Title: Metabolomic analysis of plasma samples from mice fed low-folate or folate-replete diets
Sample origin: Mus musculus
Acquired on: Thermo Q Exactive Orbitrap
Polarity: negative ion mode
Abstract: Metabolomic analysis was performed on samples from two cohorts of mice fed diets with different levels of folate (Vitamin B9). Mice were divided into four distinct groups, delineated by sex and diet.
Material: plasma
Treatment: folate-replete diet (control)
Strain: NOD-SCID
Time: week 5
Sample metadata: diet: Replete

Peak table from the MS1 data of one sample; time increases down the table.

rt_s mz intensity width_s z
335 77.970 5.2e4 11 -
335 324.094 5.1e4 13 -
335 205.072 5.1e4 21 -
337 132.868 3.1e5 77 -
337 214.833 2.0e5 207 -
337 125.900 1.7e5 58 -
337 335.903 9.7e4 21 -
337 338.896 5.5e4 11 -
337 198.866 4.6e4 61 -
337 861.557 4.5e4 32 -
337 252.965 4.3e4 6 -
338 259.921 8.9e4 40 -
338 132.092 7.2e4 19 -
338 341.176 7.2e4 19 -
338 294.766 6.7e4 11 -
338 284.126 6.4e4 37 -
338 231.069 5.5e4 7 -
338 116.036 4.9e4 21 -
338 221.183 3.7e4 85 -
338 174.041 3.6e4 7 -
339 283.164 1.9e5 17 -
339 168.051 1.8e5 380 -
339 317.052 1.6e5 19 -
339 221.801 1.5e5 28 -
339 170.080 8.4e4 8 -
339 320.896 6.8e4 160 -
340 365.968 1.4e5 16 -
340 231.050 9.3e4 7 -
340 297.639 7.8e4 8 -
340 262.990 5.6e4 12 -
340 204.914 5.5e4 38 -
340 193.998 5.0e4 6 -
341 125.900 2.0e5 9 -
341 212.835 1.9e5 155 -
341 177.958 1.4e5 16 -
341 136.101 1.3e5 14 -
341 367.964 7.8e4 20 -
341 201.078 5.6e4 33 -
341 155.947 5.6e4 40 -
341 186.972 5.5e4 8 -
342 114.024 2.6e5 13 -
342 347.957 1.9e5 15 -
342 290.983 1.4e5 17 -
342 133.032 1.1e5 17 -
342 237.006 1.1e5 13 -
342 300.113 1.0e5 15 -
342 290.182 6.4e4 12 -
342 128.997 6.3e4 233 -
344 289.986 2.1e5 17 -
344 192.002 1.7e5 20 -
344 444.941 1.6e5 15 -
344 261.079 1.1e5 17 -
344 242.102 1.0e5 13 -
344 122.968 8.9e4 48 -
344 360.124 6.5e4 16 -
344 129.019 6.5e4 19 -
345 116.935 1.5e5 328 -
345 226.969 1.4e5 8 -
345 330.943 1.1e5 19 -
345 282.253 9.0e4 13 -
345 95.025 6.0e4 16 -
346 272.980 1.2e5 19 -
346 337.899 1.0e5 23 -
346 162.961 9.5e4 21 -
346 188.940 7.4e4 42 -
346 185.083 6.0e4 14 -
347 114.936 3.1e5 215 -
347 827.074 1.6e5 20 -
347 172.019 1.1e5 12 -
348 71.014 2.4e5 16 -
348 280.904 9.7e4 195 -
348 320.896 6.1e4 27 -
349 89.030 2.4e5 12 -
349 925.716 7.3e4 16 -
350 194.869 2.6e5 213 -
350 201.058 2.1e5 12 -
350 211.009 8.5e4 22 -
350 166.052 8.3e4 13 -
350 377.143 6.6e4 46 -
350 763.567 6.2e4 48 -
350 619.553 5.8e4 15 -
350 170.119 5.7e4 93 -
352 198.866 6.0e4 31 -
352 296.764 4.7e4 19 -
352 107.050 4.2e4 9 -
353 107.934 1.5e5 151 -
353 381.204 6.8e4 12 -
353 203.869 4.8e4 14 -
354 867.565 8.3e4 16 -
354 312.012 5.4e4 14 -
354 205.868 3.8e4 11 -
355 194.046 4.5e4 14 -
355 619.053 3.8e4 9 -
355 241.145 3.1e4 128 -
356 200.105 5.4e4 11 -
356 155.072 4.7e4 9 -
356 619.303 4.2e4 19 -
356 122.033 4.0e4 67 -
356 766.545 2.6e4 14 -
356 742.543 2.6e4 32 -
357 235.954 2.1e5 16 -
357 146.966 1.4e5 8 -
357 273.077 9.1e4 11 -
357 822.582 5.6e4 44 -
357 697.485 4.1e4 5 -
357 228.932 3.5e4 20 -
357 213.186 3.4e4 12 -
357 671.469 3.1e4 20 -
357 356.172 3.1e4 14 -
357 136.041 2.8e4 41 -
359 159.887 7.7e4 15 -
359 247.064 5.1e4 9 -
359 251.032 3.6e4 11 -
359 149.010 3.4e4 160 -
359 177.093 3.3e4 71 -
359 150.002 3.1e4 16 -
359 153.067 2.8e4 19 -
359 168.059 2.5e4 21 -
360 313.932 1.9e5 15 -
360 215.065 5.8e4 13 -
360 241.218 4.7e4 51 -
360 161.885 4.2e4 13 -
360 169.124 3.9e4 116 -
360 314.931 3.6e4 11 -
360 122.073 3.1e4 51 -
360 895.596 2.9e4 28 -
360 122.025 2.9e4 21 -
360 164.117 2.7e4 7 -
360 245.040 2.6e4 11 -
361 358.881 7.6e4 27 -
361 150.921 4.0e4 14 -
361 764.569 2.9e4 20 -
361 236.954 2.8e4 11 -
362 152.003 2.1e5 15 -
362 263.078 4.2e4 13 -
362 315.928 2.9e4 8 -
362 130.931 2.7e4 39 -
363 341.176 3.9e4 13 -
363 270.102 2.7e4 11 -
365 235.040 4.4e4 18 -
365 444.200 3.9e4 14 -
366 130.083 6.1e4 15 -
366 330.070 4.8e4 11 -
366 324.073 4.1e4 18 -
367 248.060 9.6e4 23 -
367 334.028 8.9e4 12 -
367 130.092 6.7e4 12 -
367 311.070 5.7e4 8 -
367 94.983 4.0e4 15 -
367 130.081 3.7e4 15 -
367 422.026 3.7e4 14 -
367 328.156 2.9e4 46 -
367 231.099 2.8e4 11 -
367 166.047 2.8e4 22 -
367 456.118 2.6e4 11 -
367 305.030 2.6e4 14 -
368 304.053 1.8e5 12 -
368 478.162 1.2e5 15 1
368 136.101 7.9e4 15 -
368 130.093 5.9e4 9 -
368 861.556 4.4e4 53 -
368 166.062 3.9e4 20 -
368 94.984 3.3e4 18 -
368 250.037 3.1e4 24 -
368 131.085 2.9e4 20 -
369 289.056 2.6e5 15 1
369 329.049 6.3e4 15 -
369 343.065 5.7e4 13 -
369 406.135 3.1e4 9 -
369 225.044 2.8e4 13 -
369 181.037 2.8e4 15 -
369 282.099 2.7e4 21 -
370 116.072 1.3e5 15 -
370 449.026 1.3e5 17 1
370 426.191 7.8e4 25 -
370 169.018 6.4e4 13 -
370 268.071 4.9e4 19 -
370 206.972 4.2e4 13 -
370 157.014 3.9e4 15 -
370 395.021 3.4e4 8 -
370 125.061 2.9e4 32 -
372 178.073 5.2e4 13 -
372 230.115 5.1e4 17 -
372 154.063 4.5e4 17 -
372 159.030 3.4e4 75 -
372 170.102 3.1e4 25 -
372 239.113 3.0e4 44 -
372 883.540 2.7e4 43 -
373 116.036 8.3e4 18 -
373 461.161 3.6e4 74 -
373 527.003 3.5e4 18 -
373 135.971 3.0e4 154 -
373 535.155 2.9e4 11 -
373 471.008 2.5e4 11 -
373 543.141 2.5e4 11 -
374 448.030 3.3e4 14 -
374 474.844 3.0e4 73 -
375 217.084 7.6e4 17 -
375 194.119 3.4e4 120 -
375 873.611 2.6e4 47 -
